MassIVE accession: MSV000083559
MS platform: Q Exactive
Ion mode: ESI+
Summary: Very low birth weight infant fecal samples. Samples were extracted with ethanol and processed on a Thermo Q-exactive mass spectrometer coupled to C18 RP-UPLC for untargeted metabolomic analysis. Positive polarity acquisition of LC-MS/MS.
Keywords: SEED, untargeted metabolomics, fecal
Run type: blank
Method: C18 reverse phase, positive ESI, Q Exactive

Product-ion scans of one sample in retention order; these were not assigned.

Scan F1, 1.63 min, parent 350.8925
strong (>30%): 90.9767
medium (5-30%): 149.0594 158.0839 190.0732 305.2988

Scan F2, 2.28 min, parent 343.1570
strong (>30%): 105.0336 163.0755
medium (5-30%): 89.0598 133.0860 164.0791
weak (<5%): 106.0367 123.1169 255.1208

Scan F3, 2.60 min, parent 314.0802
strong (>30%): 149.0599 156.0770 158.0069
medium (5-30%): 92.0495 105.0336 108.0444 157.0812 220.0183 245.1033 314.0804
weak (<5%): 109.0478 110.0602 154.0611 155.0694 156.0116 157.0152 158.0817 159.0105 247.1089

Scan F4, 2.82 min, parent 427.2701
strong (>30%): 427.2673
medium (5-30%): 92.0109 149.0229 202.1074 232.9277 336.8846
weak (<5%): 60.0818 122.0952 143.0940

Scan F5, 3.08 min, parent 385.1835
strong (>30%): 229.1093 230.1163 231.1243 232.9282
medium (5-30%): 88.8748 102.0915 123.0418 137.0572 202.1084 214.9167 232.0731 250.9391 255.1208 385.1807

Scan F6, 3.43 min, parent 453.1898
strong (>30%): 453.1885
medium (5-30%): 89.0599 90.9768 123.1174 319.1140 413.2690
weak (<5%): 59.9936 64.9396

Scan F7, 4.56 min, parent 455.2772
strong (>30%): 455.2766
medium (5-30%): 57.0706 59.0496 64.9777 89.0596 90.9769 102.9380 103.0393 391.7641

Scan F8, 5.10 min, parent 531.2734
strong (>30%): 119.0856
medium (5-30%): 90.9768 120.0887 133.0647
weak (<5%): 64.9777 80.9479 158.9636 184.8889 225.0464 226.9511 242.9852 394.7145
